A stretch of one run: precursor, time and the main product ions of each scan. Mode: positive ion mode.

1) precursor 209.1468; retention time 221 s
major (over 20%): 134.0587; 135.0670; 140.0262; 153.0801; 167.0397; 185.0510; 191.1333
minor (up to 20%): 84.9308; 108.0461; 121.0535; 122.0586; 123.0643; 146.0765; 147.0439; 149.0848; 153.0486; 154.0815; 162.0338; 164.0875; 166.0135; 166.0494; 168.0434; 169.0557; 179.1374; 182.0741; 193.0277; 193.0546; 209.1480

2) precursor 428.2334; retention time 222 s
major (over 20%): 70.0327; 86.0670; 203.0841
minor (up to 20%): 84.0497; 91.0243; 110.0446; 120.0556; 129.0774; 130.0393; 132.0777; 155.0596; 167.0942; 180.0826; 185.0757; 191.0664; 195.0918; 198.1303; 204.0863; 211.1276; 216.1024; 222.1337; 225.1352; 226.1001; 266.1166; 267.1178; 391.1921; 408.1850; 426.2103

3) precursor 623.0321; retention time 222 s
major (over 20%): 477.9844; 540.0027; 558.0151; 623.0318
minor (up to 20%): 86.0669; 120.0541; 129.0760; 229.1377; 289.9309; 331.9409; 351.9524; 393.9630; 413.9702; 415.9659; 455.9847; 457.9772; 475.9891; 541.0068; 559.0206

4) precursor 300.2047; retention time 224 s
major (over 20%): 128.0457; 142.0628; 188.0724
minor (up to 20%): 81.0384; 84.0517; 86.0670; 100.0483; 123.0546; 129.0485; 129.0793; 130.0419; 136.0533; 168.0592; 196.0597; 253.1198; 254.1955

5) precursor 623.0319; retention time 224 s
major (over 20%): 477.9849; 540.0044; 558.0154; 623.0311
minor (up to 20%): 86.0673; 120.0559; 289.9300; 290.9141; 331.9422; 351.9519; 393.9630; 413.9688; 415.9684; 455.9829; 457.9800; 475.9898; 541.0085

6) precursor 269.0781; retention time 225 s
major (over 20%): 167.0396; 185.0514; 223.0703
minor (up to 20%): 105.0417; 136.0381; 157.0748; 168.0434; 186.0539; 206.0666; 207.0703; 224.0731; 251.0656; 269.0767

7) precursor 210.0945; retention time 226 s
major (over 20%): 80.0189; 94.0365; 108.0168; 122.0348; 136.0881; 146.0740; 164.0858
minor (up to 20%): 69.0388; 93.0295; 96.0154; 104.0223; 106.0378; 109.0197; 118.0365; 120.0540; 121.0626; 126.0305; 128.0318; 131.0475; 137.0899; 154.0445; 155.0362; 165.0885; 169.0544; 181.0558; 182.0965; 183.1295; 193.0591

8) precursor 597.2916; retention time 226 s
major (over 20%): 120.0554
minor (up to 20%): 70.0340; 84.0514; 86.0671; 89.0302; 110.0447; 116.0444; 121.0590; 129.0785; 136.0557; 159.0708; 166.0639; 183.1292; 185.1427; 196.1244; 225.1449; 226.1006; 229.1373; 255.0643; 269.1723; 294.1675; 308.1508; 313.1433; 326.1816; 351.2049; 353.1723; 594.3007; 595.2822

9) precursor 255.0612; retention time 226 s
major (over 20%): 181.0562; 209.0536; 227.0651
minor (up to 20%): 154.0427; 182.0426; 182.0590; 210.0565; 228.0680; 237.0497; 255.0610

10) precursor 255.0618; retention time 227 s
major (over 20%): 154.0430; 181.0561; 209.0536; 227.0650
minor (up to 20%): 182.0587; 210.0566; 228.0680; 237.0503; 255.0603

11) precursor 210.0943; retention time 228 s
major (over 20%): 94.0366; 115.0298; 117.0303; 142.0422; 168.0482; 169.0543; 182.0634; 183.0719; 193.0577; 195.0585
minor (up to 20%): 70.0337; 105.0418; 108.0165; 111.0294; 116.0328; 118.0367; 120.0512; 121.0549; 130.0421; 135.0678; 140.0283; 143.0351; 149.0447; 153.0796; 154.0497; 155.0396; 156.0579; 184.0715

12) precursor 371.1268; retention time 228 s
major (over 20%): 94.9839; 146.0118; 211.1270; 231.1074; 371.1270
minor (up to 20%): 70.0341; 86.0674; 95.9878; 105.0420; 108.0281; 118.0144; 143.0580; 145.0265; 147.0146; 159.0685; 163.0408; 175.0389; 186.0827; 203.1083; 212.0290; 230.0387; 232.1138; 242.0397; 257.0515; 258.0421; 325.1188; 327.1344; 369.1837

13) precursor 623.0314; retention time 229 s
major (over 20%): 353.2196; 477.9856; 540.0037; 558.0146; 623.0325
minor (up to 20%): 86.0666; 120.0545; 125.9654; 129.0770; 289.9305; 291.9248; 331.9427; 351.9488; 354.2257; 393.9648; 413.9705; 415.9669; 455.9829; 475.9895; 541.0068

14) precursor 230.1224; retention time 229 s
major (over 20%): 86.0671; 144.0213
minor (up to 20%): 69.0374; 72.0488; 87.9921; 107.0292; 115.0275; 116.0244; 121.0014; 145.0236; 153.0502; 155.0615; 156.0556; 165.0458; 169.0574; 183.0629; 184.0624; 184.0975; 193.0575; 212.0885; 213.0836; 214.0910; 228.0832

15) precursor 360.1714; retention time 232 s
major (over 20%): 84.9988; 96.9997; 120.0555; 127.0139; 145.0264; 155.0508; 156.0585; 157.0625; 167.0525; 168.0592; 170.0754; 180.0597; 181.0676; 182.0769; 185.0644; 186.0699; 194.0772; 198.0731; 212.1256; 214.0689; 224.1269; 254.1406; 258.1347; 270.1347; 282.1353; 296.1508; 300.1470; 314.1634

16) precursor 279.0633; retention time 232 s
major (over 20%): 205.0582; 233.0546
minor (up to 20%): 120.0544; 206.0614; 234.0585; 251.0666

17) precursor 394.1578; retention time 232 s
major (over 20%): 91.0248; 103.0260; 120.0560; 129.0774; 131.0245; 155.0551; 156.0583; 167.0519; 168.0597; 180.0604; 185.0637; 197.0615; 246.1160; 258.1160; 260.1281; 288.1245; 292.1211; 304.1216; 305.1275; 316.1220; 330.1350; 334.1337; 335.1364; 375.2007
minor (up to 20%): 84.0512; 181.0687; 225.0623; 358.1317

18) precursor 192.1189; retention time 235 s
major (over 20%): 91.0249; 119.0247
minor (up to 20%): 92.0267; 94.0389; 100.0466; 107.0232; 108.0168; 109.0379; 120.0267; 124.0493; 135.0203; 136.0499; 137.0221; 146.0746; 152.0485; 164.1071; 192.1198

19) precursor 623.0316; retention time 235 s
major (over 20%): 477.9860; 540.0037; 558.0141; 623.0319
minor (up to 20%): 120.0544; 129.0765; 289.9300; 331.9430; 351.9535; 353.9438; 393.9651; 413.9711; 415.9674; 455.9830; 457.9786; 475.9908; 541.0080

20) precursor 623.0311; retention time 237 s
major (over 20%): 475.9879; 477.9851; 540.0034; 558.0151; 623.0323
minor (up to 20%): 86.0663; 120.0550; 269.9258; 289.9289; 291.9260; 311.9351; 329.1255; 331.9445; 351.9529; 353.9434; 373.9579; 393.9634; 395.9555; 413.9697; 415.9647; 455.9818; 457.9778; 541.0047

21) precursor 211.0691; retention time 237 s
major (over 20%): 169.0550; 193.0571; 211.0689
minor (up to 20%): 98.0314; 115.0266; 142.0399; 166.0446; 167.0390; 168.0460; 170.0593; 185.0512; 192.0495; 194.0599

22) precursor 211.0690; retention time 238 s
major (over 20%): 169.0552; 193.0572; 211.0689
minor (up to 20%): 115.0277; 140.0262; 166.0445; 167.0396; 168.0464; 170.0583; 185.0515; 192.0493; 194.0604

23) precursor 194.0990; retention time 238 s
major (over 20%): 108.0169; 120.0197; 133.0283; 134.0353; 138.0310; 146.0363; 147.0450; 160.0547; 161.0611; 176.0871; 194.0985
minor (up to 20%): 79.0233; 91.0240; 94.0014; 95.0102; 96.0154; 106.0383; 109.0241; 122.0349; 123.0434; 124.0146; 140.0112; 148.0514; 151.0406; 166.0443; 174.0713; 177.0899; 192.0486

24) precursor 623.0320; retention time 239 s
major (over 20%): 477.9864; 540.0034; 558.0161; 623.0318
minor (up to 20%): 86.0663; 120.0540; 329.9475; 331.9422; 333.9371; 351.9523; 393.9615; 395.9580; 413.9709; 415.9688; 455.9839; 457.9766; 475.9890; 541.0073

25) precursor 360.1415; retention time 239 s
major (over 20%): 84.9979; 97.0004; 109.0021; 127.0130; 145.0264; 163.0392
minor (up to 20%): 72.0488; 84.0505; 86.0676; 91.0100; 99.0151; 110.0449; 120.0527; 122.0424; 149.0720; 155.0628; 172.0909; 173.0731; 185.0571; 198.0947; 200.0898; 211.0912; 212.0648; 229.0291; 246.1126; 256.0725; 262.1970; 263.0747

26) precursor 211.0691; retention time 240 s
major (over 20%): 169.0552; 193.0573; 211.0692
minor (up to 20%): 115.0281; 140.0261; 166.0439; 167.0398; 168.0463; 170.0585; 185.0516; 192.0493; 194.0603

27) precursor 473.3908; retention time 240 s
major (over 20%): 116.0442; 473.3907
minor (up to 20%): 70.0343; 73.9922; 86.0671; 88.0462; 95.0570; 109.0722; 112.0486; 114.0293; 117.0480; 120.0566; 129.0776; 134.0566; 140.0443; 158.0591; 159.0628; 175.1240; 263.2231; 280.2490; 298.2637; 378.2921; 379.3011; 396.3025; 397.3085; 414.3153; 415.3181; 471.3738

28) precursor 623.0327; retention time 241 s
major (over 20%): 477.9834; 540.0029; 558.0125; 623.0328
minor (up to 20%): 86.0666; 125.9666; 269.9229; 289.9303; 331.9448; 333.9388; 351.9528; 353.9456; 393.9655; 413.9687; 415.9637; 455.9816; 457.9764; 475.9908; 478.9825; 541.0079

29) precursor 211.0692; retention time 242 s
major (over 20%): 169.0549; 193.0564; 211.0689
minor (up to 20%): 115.0271; 140.0265; 142.0392; 166.0458; 167.0406; 168.0468; 170.0592; 185.0518; 192.0482; 194.0625

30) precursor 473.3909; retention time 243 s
major (over 20%): 116.0450; 158.0592; 471.3745; 473.3913
minor (up to 20%): 70.0340; 86.0644; 88.0459; 95.0568; 109.0753; 110.0465; 112.0508; 114.0280; 120.0547; 129.0780; 140.0455; 159.0623; 255.2158; 261.2087; 279.2158; 376.2738; 378.2915; 379.2961; 394.2893; 395.2965; 396.3048; 397.3029; 412.2991; 414.3125

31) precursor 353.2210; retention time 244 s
major (over 20%): 353.2204
minor (up to 20%): 84.0485; 105.0076; 105.0434; 110.0428; 115.0588; 119.0626; 123.0906; 131.0221; 131.0591; 137.0682; 149.1099; 152.0433; 157.0790; 161.0818; 167.0403; 185.0540; 192.1312; 193.0788; 194.0806; 195.0958; 197.1151; 216.0775; 225.0751; 225.0953; 263.1490; 335.2137; 351.2041

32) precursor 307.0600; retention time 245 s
major (over 20%): 205.0577; 233.0551; 261.0520; 279.0634
minor (up to 20%): 155.0391; 183.0357; 206.0616; 211.0331; 229.0452; 234.0604; 262.0547; 263.0702; 280.0662; 289.0494; 307.0598

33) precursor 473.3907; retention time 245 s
major (over 20%): 116.0446; 471.3748; 473.3904
minor (up to 20%): 70.0325; 71.0175; 86.0679; 112.0492; 120.0559; 129.0783; 135.0928; 140.0495; 147.0952; 158.0597; 163.1249; 255.2194; 279.2181; 304.2524; 332.2827; 376.2805; 378.2920; 379.2939; 394.2902; 396.3022; 397.3062; 412.2984; 413.2998; 414.3170; 415.3162

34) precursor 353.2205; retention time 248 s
major (over 20%): 353.2206
minor (up to 20%): 86.0676; 105.0409; 107.0198; 109.0362; 120.0538; 121.0380; 121.0770; 131.0593; 133.0617; 135.0554; 140.0453; 144.0240; 145.0765; 149.0013; 149.0752; 155.0679; 157.0725; 162.0681; 163.0871; 171.0955; 182.0115; 185.0759; 201.1065; 210.0704; 277.1758; 351.2030; 351.2400

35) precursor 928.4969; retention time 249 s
major (over 20%): 140.9942; 159.0069; 163.0389; 191.1593; 219.1210; 423.3200; 424.3226; 493.1123
minor (up to 20%): 84.9990; 86.0650; 127.0169; 133.0237; 145.0262; 149.1099; 173.1117; 175.1263; 177.0193; 177.1443; 185.1136; 203.1636; 205.1767; 231.1206; 233.1364; 321.0705; 339.0833; 377.3120; 386.2057; 441.3678

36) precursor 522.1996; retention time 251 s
major (over 20%): 84.9987; 127.0144; 145.0266; 163.0389
minor (up to 20%): 83.0534; 86.0665; 97.0005; 109.0028; 110.0443; 115.0145; 116.0437; 120.0559; 128.0164; 129.0760; 130.0412; 140.0444; 146.0308; 166.0663; 182.0617; 195.1051; 221.1291; 229.1380; 272.0535; 289.0811; 325.1003; 360.1568; 519.2709; 520.2997

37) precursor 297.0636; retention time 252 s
major (over 20%): 282.0393; 297.0633
minor (up to 20%): 224.0303; 225.0384; 253.0353; 254.0426; 283.0426

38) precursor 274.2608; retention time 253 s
major (over 20%): 274.2604
minor (up to 20%): 70.0331; 88.0462; 102.0637; 106.0589; 212.2192; 230.2318; 256.2491; 257.2528

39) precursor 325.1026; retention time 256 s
major (over 20%): 312.0519
minor (up to 20%): 84.0517; 84.9986; 99.0152; 105.0409; 109.0759; 112.0277; 119.0594; 121.0763; 123.0559; 127.0138; 175.0970; 179.9836; 180.9927; 283.0450; 311.0436; 313.0490

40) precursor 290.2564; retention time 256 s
major (over 20%): 242.2324; 290.2557
minor (up to 20%): 88.0463; 118.0599; 122.0570; 243.2364; 272.2451

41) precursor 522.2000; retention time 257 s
major (over 20%): 84.9984; 127.0138; 145.0262; 163.0383
minor (up to 20%): 84.0502; 86.0668; 91.0100; 96.9997; 109.0012; 110.0425; 115.0124; 120.0570; 129.0791; 132.0756; 136.0511; 146.0308; 148.0352; 175.1003; 197.1109; 199.0937; 226.0684; 263.0471; 272.0503; 281.0650; 339.1439; 367.1489; 519.3002; 520.2518

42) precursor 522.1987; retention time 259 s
major (over 20%): 84.9989; 127.0139; 145.0265; 163.0391
minor (up to 20%): 91.0117; 96.9998; 99.0153; 109.0009; 110.0394; 115.0122; 120.0553; 129.0771; 132.0765; 136.0607; 140.0438; 146.0291; 147.0900; 164.0442; 195.0764; 231.1144; 263.0691; 270.1272; 309.0823; 325.1038; 365.0945; 376.1479; 519.3400; 520.3231

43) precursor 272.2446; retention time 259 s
major (over 20%): 100.0477; 254.2324
minor (up to 20%): 70.0339; 71.0163; 81.0401; 86.0298; 97.0729; 104.9653; 105.0012; 119.0627; 121.0790; 143.0612; 149.1095; 177.1098; 201.1079; 230.1185; 255.2365; 256.2434; 270.0924; 272.2458

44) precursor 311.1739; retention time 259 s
major (over 20%): 209.0992
minor (up to 20%): 111.0170; 153.0323; 163.0909; 181.1030; 191.0874; 210.1026; 237.0961

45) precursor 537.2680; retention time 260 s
major (over 20%): 120.0547; 197.1104
minor (up to 20%): 86.0677; 103.0277; 110.0459; 121.0586; 129.0769; 169.1130; 184.0533; 185.0884; 198.1143; 225.1079; 226.1116; 334.1576; 344.1852; 344.3033; 345.1871; 355.1417; 367.1672; 535.2849; 535.3221

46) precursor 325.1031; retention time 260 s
major (over 20%): 209.0997; 237.0968
minor (up to 20%): 68.9997; 79.0227; 81.0033; 83.0183; 84.9990; 96.9999; 111.0176; 125.0706; 127.0138; 129.0485; 137.0719; 153.0327; 164.0882; 181.0333; 181.1033; 191.0874; 210.1026

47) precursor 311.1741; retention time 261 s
major (over 20%): 153.0323; 209.0996
minor (up to 20%): 95.0569; 109.0015; 109.0747; 111.0169; 125.0348; 163.0896; 175.0942; 181.0285; 181.1017; 191.0873; 192.0901; 210.1042; 237.0954

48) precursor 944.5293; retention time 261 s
major (over 20%): 163.0394; 191.1620; 205.1771; 247.1534; 439.3508; 440.3539
minor (up to 20%): 86.0643; 97.0004; 133.0260; 140.9943; 145.0257; 159.0053; 177.1442; 189.1456; 192.1659; 201.1434; 203.1601; 206.1830; 217.1767; 235.1532; 249.1700; 261.1685; 295.0924; 321.0710; 393.3445; 394.3440; 441.3574; 493.1183

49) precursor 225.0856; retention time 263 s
major (over 20%): 169.0550; 206.0657; 207.0736; 225.0858
minor (up to 20%): 148.9977; 167.0392; 168.0471; 170.0571; 185.0528; 205.0593; 208.0765

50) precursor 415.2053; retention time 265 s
major (over 20%): 119.0596
minor (up to 20%): 70.0331; 81.0391; 91.0249; 105.0415; 107.0571; 117.0429; 120.0620; 121.0718; 123.0540; 129.0762; 133.0415; 135.0576; 147.0526; 147.0934; 149.0347; 161.0751; 163.0907; 166.0621; 187.0924; 205.1072; 219.1583; 220.1650; 233.1346; 267.1116; 268.1090; 359.1985; 413.2862

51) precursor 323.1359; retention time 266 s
major (over 20%): 323.1337
minor (up to 20%): 84.9989; 91.0257; 95.0554; 97.0002; 105.0053; 108.0593; 109.0013; 112.0259; 119.0610; 127.0141; 135.0597; 136.0625; 145.0254; 145.0785; 147.0557; 147.0921; 169.0794; 175.1241; 181.1008; 189.1053; 197.0703; 198.0770; 215.0877; 243.0884; 244.0988; 276.1826; 321.2256

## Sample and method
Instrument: impact HD
Study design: Amycolatopsis sp. AA4 was grown on ISP2 agar and extracted to profile its metabolites by LC-MS/MS. Culture extracts are run alongside uninoculated medium controls, analysis blanks and pooled QC samples.
Extract: 50% methanol in water
Method: C18 reversed phase, positive ESI, Q-TOF (impact HD)
Run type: medium control
Medium: ISP2 agar
Data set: Amycolatopsis sp AA4 - small dataset
